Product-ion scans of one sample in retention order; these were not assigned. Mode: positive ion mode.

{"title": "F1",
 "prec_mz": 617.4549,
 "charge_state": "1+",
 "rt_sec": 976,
 "m_z": [549.3856,599.4747,493.3334,481.3737,409.2997,425.2967,533.4589,353.3353,549.9875,547.4758],
 "ab": [100,22,12,12,9,8,4,3,3,3]}

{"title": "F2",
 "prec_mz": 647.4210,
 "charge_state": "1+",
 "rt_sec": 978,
 "m_z": [591.4345,535.3621,629.5820,479.2911,628.6124,423.3139,605.5091,611.5843,536.3843,534.6272],
 "ab": [100,48,45,39,13,9,6,5,4,4]}

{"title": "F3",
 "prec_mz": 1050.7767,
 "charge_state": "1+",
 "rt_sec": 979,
 "m_z": [627.4538,609.4043,1032.7971,919.7883,558.4710,645.4245,591.4287,901.6641,838.7952,628.4272],
 "ab": [100,35,29,7,7,4,3,3,2,2]}

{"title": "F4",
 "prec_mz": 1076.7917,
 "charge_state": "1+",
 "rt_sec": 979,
 "m_z": [609.3966,519.4140,604.5053,591.3858,422.3991,632.4980,296.1961,314.2075,201.1234,496.3110],
 "ab": [100,68,51,42,39,34,33,31,29,27]}

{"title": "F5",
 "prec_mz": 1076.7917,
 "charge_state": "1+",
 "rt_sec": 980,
 "m_z": [627.4296,609.4285,1058.8472,945.8230,558.3981,591.5136,927.7180,645.4944,478.2955,763.5271],
 "ab": [100,42,24,6,4,4,3,3,2,2]}

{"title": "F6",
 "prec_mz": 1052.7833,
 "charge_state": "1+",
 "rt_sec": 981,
 "m_z": [628.4900,629.4991,1034.8226,627.4760,610.4492,611.4556,609.3893,921.7902,559.4354,592.4660],
 "ab": [100,77,51,46,39,32,20,8,7,5]}

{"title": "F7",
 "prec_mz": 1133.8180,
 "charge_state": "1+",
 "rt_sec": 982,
 "m_z": [1076.8185,627.4129,609.4331,1116.8945,1077.6537,1058.8394],
 "ab": [100,22,4,3,3,2]}

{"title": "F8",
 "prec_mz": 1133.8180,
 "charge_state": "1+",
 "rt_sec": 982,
 "m_z": [1115.9534,1097.9839,1116.8885,1101.8011,1065.8298,1089.7692,1075.6746],
 "ab": [100,16,13,11,10,8,8]}

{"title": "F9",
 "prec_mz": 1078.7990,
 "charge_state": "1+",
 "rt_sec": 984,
 "m_z": [628.4651,629.4482,627.4919,1060.7950,610.4324,611.4197,609.4515,559.4227,947.8151,592.3758],
 "ab": [100,66,49,46,38,24,20,6,6,4]}

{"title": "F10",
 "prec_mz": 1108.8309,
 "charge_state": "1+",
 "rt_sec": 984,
 "m_z": [1050.7864,627.4115,1090.8365,609.4793,1051.8242,1032.8066],
 "ab": [100,25,5,3,2,1]}

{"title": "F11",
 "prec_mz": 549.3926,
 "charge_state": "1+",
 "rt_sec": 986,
 "m_z": [481.3399,493.3120,531.5098,423.3032,425.3128,345.2324,530.5416,191.0650,413.3202,341.2361],
 "ab": [100,61,39,34,32,21,9,9,8,8]}

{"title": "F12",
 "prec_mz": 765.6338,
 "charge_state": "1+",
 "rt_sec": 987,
 "m_z": [605.5610,436.4143,723.6240,623.5714,376.3931,765.6351,435.4302,439.4249,481.4359,647.5708],
 "ab": [100,26,24,22,13,12,11,8,8,4]}

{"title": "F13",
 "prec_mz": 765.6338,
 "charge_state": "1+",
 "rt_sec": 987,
 "m_z": [647.6342,665.6408,747.6053,723.6902,629.6313,605.6768,705.6794,436.5233,666.4485,648.6395],
 "ab": [100,63,49,45,22,11,3,2,2,2]}

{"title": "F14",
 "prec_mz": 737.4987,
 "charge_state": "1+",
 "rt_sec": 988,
 "m_z": [719.6124,582.5424,718.6314,679.5140,701.6460,596.5093,380.3590,720.5461,595.5441,700.7363],
 "ab": [100,50,48,21,15,13,9,8,6,5]}

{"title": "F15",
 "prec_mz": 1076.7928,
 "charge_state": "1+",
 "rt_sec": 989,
 "m_z": [627.4531,609.4501,1058.9001,945.8041,558.4011,591.5415,645.4095,927.7756,478.2281,763.6525],
 "ab": [100,44,30,7,6,5,4,2,2,2]}

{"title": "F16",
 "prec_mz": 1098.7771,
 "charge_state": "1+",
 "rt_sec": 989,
 "m_z": [661.4258,643.3842,675.4173,1080.8026,657.4199,592.3827,625.5270,933.7357,662.5324,985.7942],
 "ab": [100,46,27,25,13,5,5,4,3,3]}

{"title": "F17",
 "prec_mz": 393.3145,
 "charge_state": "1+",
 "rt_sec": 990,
 "m_z": [268.1792,267.1553,269.1870,335.3061,375.3584,309.2411,283.2243,199.1012,251.2083,211.1038],
 "ab": [100,31,29,27,26,11,9,8,7,7]}

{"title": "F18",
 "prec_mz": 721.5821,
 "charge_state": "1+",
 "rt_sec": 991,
 "m_z": [608.5200,590.4846,245.1178,703.5585,477.4129,358.2413,693.5981,580.4804,619.4995,495.3654],
 "ab": [100,14,11,10,8,8,5,3,3,3]}

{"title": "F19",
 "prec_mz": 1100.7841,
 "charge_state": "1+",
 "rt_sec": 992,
 "m_z": [662.4272,1082.7958,663.4169,676.4208,677.4373,661.3897,644.4273,658.4196,645.4072,659.4030],
 "ab": [100,92,79,63,51,45,42,36,35,24]}

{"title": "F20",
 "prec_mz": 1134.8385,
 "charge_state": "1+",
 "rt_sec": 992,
 "m_z": [1076.7994,627.4225,1116.8108,609.3920,1058.7727,558.3849],
 "ab": [100,22,7,3,2,1]}

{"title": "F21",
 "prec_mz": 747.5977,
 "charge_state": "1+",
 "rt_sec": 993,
 "m_z": [634.5336,616.5453,729.6451,503.4697,245.1503,358.2665,719.6634,521.4548,606.6639,705.7455],
 "ab": [100,15,11,9,8,6,4,3,3,2]}

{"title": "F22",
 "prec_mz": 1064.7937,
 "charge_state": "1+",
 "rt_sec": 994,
 "m_z": [132.1016,609.3907,397.2432,296.1970,314.2097,623.4133,276.9505,507.4193,591.3940,565.9334],
 "ab": [100,11,8,8,7,7,7,7,6,6]}

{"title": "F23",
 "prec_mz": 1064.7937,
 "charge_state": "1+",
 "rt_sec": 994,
 "m_z": [627.4315,1046.8384,641.5202,609.4596,1047.8119,623.5385,1028.7607,1032.7369,933.9073,1006.8443],
 "ab": [100,57,30,16,9,9,7,5,4,4]}

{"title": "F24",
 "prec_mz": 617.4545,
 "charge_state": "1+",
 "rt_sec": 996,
 "m_z": [549.4265,599.5410,493.3674,481.3443,409.3340,425.3278,533.4703,547.4492,353.3542,291.1357],
 "ab": [100,24,13,10,7,7,4,4,3,3]}

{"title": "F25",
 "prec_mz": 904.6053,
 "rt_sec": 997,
 "m_z": [627.3570,567.3358,626.3631,886.7567,887.8083,595.1632,628.5745,845.7701],
 "ab": [100,27,12,5,2,2,1,1]}

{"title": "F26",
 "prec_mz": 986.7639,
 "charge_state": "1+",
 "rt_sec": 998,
 "m_z": [986.7623,143.0702,177.0545,115.0750,111.0437],
 "ab": [100,2,1,1,1]}

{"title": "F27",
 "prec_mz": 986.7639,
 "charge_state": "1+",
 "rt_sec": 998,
 "m_z": [968.9548,968.0378],
 "ab": [100,30]}

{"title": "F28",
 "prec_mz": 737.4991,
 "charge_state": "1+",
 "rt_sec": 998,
 "m_z": [719.6502,582.5906,718.6663,701.6486,720.6544,679.6403,705.6653,380.4290,596.5434,704.6707],
 "ab": [100,53,34,13,9,9,5,4,4,4]}

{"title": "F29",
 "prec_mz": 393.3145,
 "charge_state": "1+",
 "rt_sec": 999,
 "m_z": [268.1580,269.1743,267.1581,375.3534,335.2657,309.1614,211.1894,251.1988,283.3181,323.3198],
 "ab": [100,32,29,24,24,11,8,7,7,7]}

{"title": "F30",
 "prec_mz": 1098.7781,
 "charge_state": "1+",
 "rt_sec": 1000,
 "m_z": [661.4011,675.4598,643.4352,1080.8417,657.4622,647.4598,592.4301,933.8483,915.7841,629.3764],
 "ab": [100,57,45,38,24,8,6,5,4,4]}

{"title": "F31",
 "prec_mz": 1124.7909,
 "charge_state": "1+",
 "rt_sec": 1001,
 "m_z": [661.4374,675.4621,1106.8242,643.4365,657.4677,625.4196,1066.8750,959.8220,592.4617,639.5251],
 "ab": [100,75,48,47,33,6,6,5,5,4]}

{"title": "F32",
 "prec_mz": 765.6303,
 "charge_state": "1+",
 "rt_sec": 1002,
 "m_z": [619.5759,605.5612,723.6238,436.4142,376.3929,705.6520,637.5875,623.5712,435.4301,439.4248],
 "ab": [100,66,44,36,18,17,16,15,14,11]}

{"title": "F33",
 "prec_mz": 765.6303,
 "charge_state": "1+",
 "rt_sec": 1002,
 "m_z": [747.6869,661.6380,723.6970,647.6286,665.6339,679.6534,705.7376,643.6561,746.8254,629.7244],
 "ab": [100,87,60,53,34,33,23,17,13,11]}

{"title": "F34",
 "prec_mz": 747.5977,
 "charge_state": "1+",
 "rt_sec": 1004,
 "m_z": [634.4827,616.5880,729.6221,245.1209,503.4301,358.2528,606.5202,719.6227,521.3755,635.1765],
 "ab": [100,12,11,10,9,7,3,3,3,2]}

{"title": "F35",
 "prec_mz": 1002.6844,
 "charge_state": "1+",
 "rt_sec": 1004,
 "m_z": [984.8145,856.7704,983.8221,985.7992,966.8409,278.1003,944.8700,970.7322,724.1538,967.7631],
 "ab": [100,20,19,19,16,13,12,11,8,7]}

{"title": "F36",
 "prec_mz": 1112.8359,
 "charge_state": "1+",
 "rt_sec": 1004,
 "m_z": [766.7601,898.7851,1080.8494,734.7332,980.8498,862.7419,1044.8185,1094.8484,702.6913,866.7720],
 "ab": [100,48,18,11,10,10,8,8,7,6]}

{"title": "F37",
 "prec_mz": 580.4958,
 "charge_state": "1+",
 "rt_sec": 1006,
 "m_z": [563.5135,562.8676,353.1937,561.7277,367.1883],
 "ab": [100,41,14,9,4]}

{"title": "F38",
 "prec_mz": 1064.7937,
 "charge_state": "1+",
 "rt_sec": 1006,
 "m_z": [627.4084,609.4243,1046.8057,641.4467,623.4434,933.7729,591.4207,558.4814,915.7418,628.1470],
 "ab": [100,43,43,40,15,9,5,5,4,4]}

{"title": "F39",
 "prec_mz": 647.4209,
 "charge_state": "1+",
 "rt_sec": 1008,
 "m_z": [591.3596,647.4220,535.2966,479.2340],
 "ab": [100,81,55,6]}

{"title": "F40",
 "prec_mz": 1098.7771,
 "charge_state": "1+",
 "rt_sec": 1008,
 "m_z": [661.3768,643.4259,1080.8435,675.4525,647.4192,657.4906,592.4653,625.4555,933.6561,662.0578],
 "ab": [100,45,32,18,13,10,6,5,5,4]}

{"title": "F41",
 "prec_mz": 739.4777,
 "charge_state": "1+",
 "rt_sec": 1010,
 "m_z": [721.6913,720.7315,681.7242,703.6807,647.5228,583.6094,584.6362,680.6896,702.7047,693.7079],
 "ab": [100,63,45,16,15,13,9,9,7,7]}

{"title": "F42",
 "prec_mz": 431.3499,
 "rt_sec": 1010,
 "m_z": [343.0135,413.3481,431.3500,340.9921,342.0191,164.9935,361.1219,167.0814,389.3168,275.2771],
 "ab": [100,28,27,17,15,13,10,7,4,4]}

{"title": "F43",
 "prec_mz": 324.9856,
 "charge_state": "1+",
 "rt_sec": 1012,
 "m_z": [307.2213,289.3045,306.2369,268.7563,251.1909,237.1008,227.2147,308.8221,279.3098,229.1395],
 "ab": [100,18,16,11,10,7,6,6,5,5]}

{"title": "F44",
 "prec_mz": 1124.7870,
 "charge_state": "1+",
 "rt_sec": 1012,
 "m_z": [661.4687,1066.8392,643.4320,1106.8501,675.4366,657.5165,628.5024,959.8760,625.2995,1065.8120],
 "ab": [100,59,50,43,15,9,8,7,7,7]}

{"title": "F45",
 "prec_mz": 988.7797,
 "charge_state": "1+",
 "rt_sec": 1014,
 "m_z": [970.9773],
 "ab": [100]}

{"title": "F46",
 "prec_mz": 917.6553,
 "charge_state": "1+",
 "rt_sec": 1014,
 "m_z": [639.2734,899.6227,900.6055,881.7335,885.7692,859.7837,640.1187,857.8110,882.8448,841.6949],
 "ab": [100,67,7,5,4,3,3,2,2,1]}

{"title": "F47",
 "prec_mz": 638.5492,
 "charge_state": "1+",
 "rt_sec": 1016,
 "m_z": [132.0175,620.6507,619.7066,621.6249,582.4296,602.5868,606.7399,580.6057,146.0442,497.5864],
 "ab": [100,54,15,4,4,4,4,3,2,2]}

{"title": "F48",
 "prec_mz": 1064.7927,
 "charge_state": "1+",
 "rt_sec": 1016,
 "m_z": [627.4393,641.4744,1046.8346,609.4476,623.4497,933.7931,558.4254,915.8024,1047.8181,1028.8247],
 "ab": [100,76,60,39,38,8,6,6,4,4]}

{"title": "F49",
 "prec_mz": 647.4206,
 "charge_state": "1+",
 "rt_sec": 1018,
 "m_z": [591.3597,647.4220,535.2966,479.2342],
 "ab": [100,83,58,7]}

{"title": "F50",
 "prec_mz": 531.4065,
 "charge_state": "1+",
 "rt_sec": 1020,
 "m_z": [345.2256,513.4511,273.1807,291.1654,512.5036,111.1164,167.1361,185.1443,363.3146,125.0885],
 "ab": [100,48,40,30,8,7,4,3,2,2]}

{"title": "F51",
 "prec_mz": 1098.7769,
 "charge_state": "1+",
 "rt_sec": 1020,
 "m_z": [661.4141,633.3859,615.4077,1080.8599,643.4208,647.5128,629.4509,550.2205,597.4849,933.7255],
 "ab": [100,75,51,47,37,13,5,5,4,4]}

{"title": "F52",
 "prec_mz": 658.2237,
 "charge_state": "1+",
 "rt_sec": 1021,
 "m_z": [237.0788,239.0756,238.0795,163.0603,311.0978,313.0949,312.0980,165.0563,281.0504],
 "ab": [100,42,30,8,5,4,2,1,1]}

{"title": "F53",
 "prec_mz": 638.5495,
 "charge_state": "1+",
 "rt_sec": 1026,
 "m_z": [132.0339,620.6625,606.6823,146.0704,621.5372,566.7335,602.6197,132.8523,577.8571,582.3636],
 "ab": [100,17,3,3,2,1,1,1,1,1]}

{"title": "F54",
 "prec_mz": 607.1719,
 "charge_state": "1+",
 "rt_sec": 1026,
 "m_z": [163.0602,237.0788,281.0505,311.0976,299.0611,225.0425,181.0708,207.0320,221.0838,149.0446],
 "ab": [100,51,32,22,12,11,10,10,10,10]}

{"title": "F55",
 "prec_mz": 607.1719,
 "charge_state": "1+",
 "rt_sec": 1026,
 "m_z": [237.0187,385.1002,311.0732,163.0017,589.6097,588.5355,551.4099,281.0704,133.0021,503.1713],
 "ab": [100,91,81,73,44,42,11,7,6,6]}

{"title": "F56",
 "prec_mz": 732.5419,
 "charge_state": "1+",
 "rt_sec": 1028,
 "m_z": [184.0508,185.0213,714.6807,713.6783,186.0327,470.3995,498.4371,472.3471,496.4792,495.3967],
 "ab": [100,23,9,7,3,3,3,2,2,2]}

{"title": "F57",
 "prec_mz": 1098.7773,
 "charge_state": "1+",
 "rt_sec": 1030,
 "m_z": [661.4820,643.4632,1080.9407,625.5710,592.4209,633.4902,933.7987,679.4735,615.5147,915.9556],
 "ab": [100,42,21,6,5,4,3,3,2,2]}

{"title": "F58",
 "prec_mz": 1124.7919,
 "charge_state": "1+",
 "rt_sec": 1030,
 "m_z": [1124.8063,618.5167,533.4333,436.4185,625.3708,643.3815,201.1228,173.1278,600.5154,136.8183],
 "ab": [100,14,11,10,10,9,7,7,6,5]}

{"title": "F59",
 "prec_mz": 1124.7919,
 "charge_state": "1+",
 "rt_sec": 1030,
 "m_z": [661.4446,643.4452,1106.9750,675.5345,625.4543,592.4597,959.8156,941.9220,657.5239,679.6008],
 "ab": [100,48,25,6,5,5,4,3,2,2]}

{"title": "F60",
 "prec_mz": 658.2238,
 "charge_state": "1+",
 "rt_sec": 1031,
 "m_z": [237.0788,239.0756,238.0795,163.0602,311.0981,313.0947,312.0984,165.0561],
 "ab": [100,39,29,7,5,5,2,1]}

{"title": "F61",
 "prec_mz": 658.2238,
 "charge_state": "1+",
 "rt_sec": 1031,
 "m_z": [609.2144,608.6008,237.0116,239.0392,237.9904,640.6160,607.2482,639.5928,373.1443,371.0211],
 "ab": [100,17,10,5,3,3,2,1,1,1]}

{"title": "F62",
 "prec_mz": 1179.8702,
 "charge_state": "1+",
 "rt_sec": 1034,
 "m_z": [1162.0254,1161.4061,1034.8560,1163.0883,1147.9070,910.8681,1111.8054,963.1666,1143.8562,909.6624],
 "ab": [100,27,18,14,11,7,7,7,6,6]}

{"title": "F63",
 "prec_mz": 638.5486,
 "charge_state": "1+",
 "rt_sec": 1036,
 "m_z": [620.6552,132.0361,619.7822,621.4657,602.5720,582.4547,606.6626,603.6168,382.3489,579.4528],
 "ab": [100,77,14,12,11,7,7,4,3,3]}

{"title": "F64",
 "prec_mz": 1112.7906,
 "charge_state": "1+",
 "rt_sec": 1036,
 "m_z": [661.4060,643.4061,1094.8857,675.4580,657.4968,766.7300,592.4164,947.7981,625.5004,898.8342],
 "ab": [100,46,39,30,13,9,6,5,5,4]}

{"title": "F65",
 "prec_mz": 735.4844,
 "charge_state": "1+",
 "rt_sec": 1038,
 "m_z": [717.6346,716.6471,633.5658,622.5859,693.6932,635.6221,699.6406,677.5480,636.5193,718.5715],
 "ab": [100,41,37,28,13,12,11,7,7,6]}

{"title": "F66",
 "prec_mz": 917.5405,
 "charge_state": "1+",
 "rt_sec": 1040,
 "m_z": [899.6129,639.3624,889.6586,551.3215,638.6967,621.2957,900.5547,640.1040,595.3858,873.5670],
 "ab": [100,99,17,8,7,4,3,3,2,1]}

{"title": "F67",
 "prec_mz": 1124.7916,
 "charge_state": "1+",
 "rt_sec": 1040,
 "m_z": [661.3892,647.4099,643.4083,1106.8542,629.4909,625.4462,959.8466,1067.0912,578.3114,611.5037],
 "ab": [100,87,52,50,49,8,7,7,5,4]}

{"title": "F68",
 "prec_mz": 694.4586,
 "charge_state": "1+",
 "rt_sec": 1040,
 "m_z": [677.4785,676.6652,675.6891,553.5578,658.6411,454.3916,446.3896,184.0544,678.2915,514.5406],
 "ab": [100,93,17,12,10,3,3,3,2,2]}

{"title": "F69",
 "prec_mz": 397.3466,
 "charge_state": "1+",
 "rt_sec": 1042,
 "m_z": [379.2791,313.2165,341.2937,109.0743,97.0831,299.2145,121.0403,271.1411,257.2430,95.1273],
 "ab": [100,74,74,41,34,32,26,23,21,19]}

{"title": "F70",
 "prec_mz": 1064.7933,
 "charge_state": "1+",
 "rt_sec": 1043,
 "m_z": [627.4105,609.3999,1046.7921,933.6483,558.4101,591.4022,915.7803,645.5129,1047.6903,951.6813],
 "ab": [100,41,28,6,4,4,3,2,2,2]}

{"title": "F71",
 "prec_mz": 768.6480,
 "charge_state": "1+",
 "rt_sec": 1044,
 "m_z": [750.6746,183.9893,751.5613,733.6624,732.6968,710.6444,687.5904,655.5115,722.7110,723.6650],
 "ab": [100,28,22,12,10,8,4,4,3,3]}

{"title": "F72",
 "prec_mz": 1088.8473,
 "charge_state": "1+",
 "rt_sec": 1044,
 "m_z": [1070.8774,1052.8881,1034.8615,1071.7363],
 "ab": [100,54,2,2]}

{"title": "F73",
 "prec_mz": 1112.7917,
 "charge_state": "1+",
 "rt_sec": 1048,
 "m_z": [661.3890,643.4135,1094.9246,647.3734,675.3898,629.5094,766.8273,657.4236,625.3664,898.8454],
 "ab": [100,26,20,14,8,6,5,4,4,2]}

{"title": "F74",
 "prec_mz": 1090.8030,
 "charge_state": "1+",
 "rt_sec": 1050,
 "m_z": [627.4232,1072.9062,609.4686,1054.8901,959.8474,558.3818,591.3553,941.9164,1073.7787,645.4244],
 "ab": [100,67,44,22,6,5,4,3,3,2]}

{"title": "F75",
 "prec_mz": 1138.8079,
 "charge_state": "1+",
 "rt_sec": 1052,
 "m_z": [661.4678,1120.8878,643.4256,675.5250,625.5729,1103.0043,860.5527,657.5083,1070.7795,592.5550],
 "ab": [100,26,24,4,3,3,2,2,1,1]}

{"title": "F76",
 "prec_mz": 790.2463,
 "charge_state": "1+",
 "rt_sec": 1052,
 "m_z": [772.6337,741.1809,503.0154,771.7135,429.0457,755.3873,445.0872,633.4848,371.1261,281.0501],
 "ab": [100,40,37,28,22,17,13,11,10,10]}

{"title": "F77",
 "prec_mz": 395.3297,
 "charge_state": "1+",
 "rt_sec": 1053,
 "m_z": [377.3380,269.1720,311.1985,395.3255,255.2072,241.1117,173.0449,297.1929,271.2411,325.2375],
 "ab": [100,56,32,27,25,20,19,18,16,15]}

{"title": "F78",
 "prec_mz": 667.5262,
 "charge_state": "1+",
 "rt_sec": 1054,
 "m_z": [649.6081,513.4987,269.2288,593.4948,495.4448,410.3590,648.6729,379.3419,285.2220,397.3360],
 "ab": [100,74,56,48,37,34,32,26,20,16]}

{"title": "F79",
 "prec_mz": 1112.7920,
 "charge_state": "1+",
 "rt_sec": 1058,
 "m_z": [661.4530,643.4280,1094.8253,675.4988,657.5010,625.4561,592.3935,947.8771,662.0654,647.4537],
 "ab": [100,46,24,11,5,5,4,4,3,3]}

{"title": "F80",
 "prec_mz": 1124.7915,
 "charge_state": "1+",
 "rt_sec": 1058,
 "m_z": [618.5207,533.4312,643.3828,625.3641,436.4156,600.5200,464.4094,426.0755,680.7115,982.0227],
 "ab": [100,98,88,60,50,47,46,42,41,40]}

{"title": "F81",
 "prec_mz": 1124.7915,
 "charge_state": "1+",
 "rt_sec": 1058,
 "m_z": [661.4279,643.4342,1106.8348,625.4047,592.4550,959.8118,647.2975,679.4758,1088.8358,1066.7482],
 "ab": [100,46,19,6,4,3,3,2,2,2]}

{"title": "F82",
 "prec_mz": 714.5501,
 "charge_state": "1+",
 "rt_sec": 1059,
 "m_z": [184.0730,104.1067,696.6398,678.6105,573.4957,122.0601,452.3130,313.3291,282.2780,95.0849],
 "ab": [100,16,10,6,4,4,4,4,4,3]}

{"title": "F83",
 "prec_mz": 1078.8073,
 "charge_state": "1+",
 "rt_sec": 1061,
 "m_z": [627.4449,1060.8142,609.4144,1061.7571,947.8951,1044.0818,1043.0049,1051.0034,1047.2931,641.5674],
 "ab": [100,41,21,4,4,3,3,3,2,2]}

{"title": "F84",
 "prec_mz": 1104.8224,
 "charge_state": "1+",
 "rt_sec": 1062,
 "m_z": [627.4260,1086.9290,1046.8683,609.5197,1068.9132,992.0180,641.5076,973.7722,1072.7625,1050.9514],
 "ab": [100,70,49,20,7,5,5,5,4,4]}

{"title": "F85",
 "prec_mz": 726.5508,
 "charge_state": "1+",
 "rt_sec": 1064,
 "m_z": [708.6904,585.5819,707.8745,546.5553,690.7068,709.6534,683.3856,471.4002,681.6419,689.6596],
 "ab": [100,30,26,13,11,8,7,4,3,3]}

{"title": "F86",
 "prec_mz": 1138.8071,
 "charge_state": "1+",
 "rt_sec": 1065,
 "m_z": [661.4425,643.4387,675.4539,1120.8508,657.4525,625.4459,1080.9425,592.4756,973.7820,628.5018],
 "ab": [100,51,40,32,24,6,6,6,5,3]}

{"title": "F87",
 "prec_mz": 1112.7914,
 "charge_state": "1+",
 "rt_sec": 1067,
 "m_z": [661.3876,643.4108,1094.9000,675.4673,647.4160,629.3509,657.5213,592.4464,947.7719,625.3599],
 "ab": [100,50,30,21,16,8,7,6,5,5]}

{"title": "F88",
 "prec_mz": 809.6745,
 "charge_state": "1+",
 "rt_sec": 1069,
 "m_z": [184.0729,185.0764,186.0770,791.6125,525.3144,165.0914,109.1005,527.3389,95.0852,394.7706],
 "ab": [100,30,21,12,11,5,5,5,4,4]}

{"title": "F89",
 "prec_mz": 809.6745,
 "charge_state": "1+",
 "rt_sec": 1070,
 "m_z": [696.5930,791.6728,728.6445,773.7137,792.5920,777.6833,550.5902,335.3339,751.5999,749.6613],
 "ab": [100,89,31,12,11,5,4,4,4,4]}

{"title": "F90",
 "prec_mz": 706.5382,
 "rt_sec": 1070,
 "m_z": [184.0330,689.5877,688.9022,565.5629,687.6884,429.4135,670.6430,631.6581,412.4670,411.4045],
 "ab": [100,81,55,13,11,4,3,3,2,2]}

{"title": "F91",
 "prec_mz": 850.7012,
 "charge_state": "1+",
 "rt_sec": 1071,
 "m_z": [832.7079,850.7058,814.7729,696.5470,833.6386,792.6451,815.5004,790.7297,787.4415,804.6642],
 "ab": [100,60,13,8,8,5,4,4,3,3]}

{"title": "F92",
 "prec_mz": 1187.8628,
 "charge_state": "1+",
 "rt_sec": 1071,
 "m_z": [1170.0372,1151.8380,1155.9756,902.8483,1071.8264,893.7716,513.8658,1178.6115,1152.7800,704.4533],
 "ab": [100,28,13,12,10,8,8,8,8,8]}

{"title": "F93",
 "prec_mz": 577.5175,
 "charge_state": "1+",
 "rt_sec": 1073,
 "m_z": [577.5094,313.0620,265.1978,559.4522,521.3612,507.3973,239.1385,493.3199,558.5786,503.4289],
 "ab": [100,69,33,30,28,17,16,12,9,9]}

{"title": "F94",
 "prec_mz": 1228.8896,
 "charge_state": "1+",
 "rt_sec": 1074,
 "m_z": [1212.1479,729.6368,1211.5431,761.7902,1113.0348,807.7408,734.0751,760.7199,1101.7915,750.5576],
 "ab": [100,23,18,17,17,16,12,11,10,10]}

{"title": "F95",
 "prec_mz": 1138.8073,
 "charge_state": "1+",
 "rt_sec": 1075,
 "m_z": [1138.8019,632.5344,547.4424,643.3749,625.3652,733.6371,284.8951,214.1847,675.9877,185.8693],
 "ab": [100,16,13,8,8,6,5,5,5,5]}

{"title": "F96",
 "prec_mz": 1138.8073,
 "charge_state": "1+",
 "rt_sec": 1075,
 "m_z": [661.3759,643.4404,1120.9329,625.4221,675.4496,1080.8458,592.4156,657.4045,973.8395,955.8476],
 "ab": [100,51,26,8,6,4,4,3,3,2]}

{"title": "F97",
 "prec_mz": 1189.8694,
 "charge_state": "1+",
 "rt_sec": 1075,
 "m_z": [1171.9001,1173.1292,1131.8291,1157.8063,879.3834,1153.9287,727.7540,1136.4159,1125.9033,1145.9645],
 "ab": [100,17,13,12,12,12,11,10,8,7]}

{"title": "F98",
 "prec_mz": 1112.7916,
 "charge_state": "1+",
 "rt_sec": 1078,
 "m_z": [661.3812,643.4108,1094.9022,647.4332,629.4345,625.4375,592.4365,929.7427,947.8027,766.6791],
 "ab": [100,49,34,20,11,6,5,4,4,3]}

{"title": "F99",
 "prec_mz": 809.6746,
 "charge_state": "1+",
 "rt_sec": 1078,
 "m_z": [184.0729,185.0766,186.0771,513.5082,707.4079,516.4583,187.0804,794.0654,217.9115,263.3274],
 "ab": [100,29,19,3,2,2,2,2,2,2]}

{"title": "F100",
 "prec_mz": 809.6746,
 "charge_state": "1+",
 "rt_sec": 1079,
 "m_z": [696.6946,791.7126,809.6859,728.6000,707.6411,773.7220,184.0484,185.0559,751.7113,471.2968],
 "ab": [100,82,68,26,17,14,12,8,8,6]}

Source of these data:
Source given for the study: soil microbial community
Instrument: LTQ Orbitrap Velos Pro
Time: 10 min after wet-up
Treatment: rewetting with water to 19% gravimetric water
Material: arid grassland soil
Method: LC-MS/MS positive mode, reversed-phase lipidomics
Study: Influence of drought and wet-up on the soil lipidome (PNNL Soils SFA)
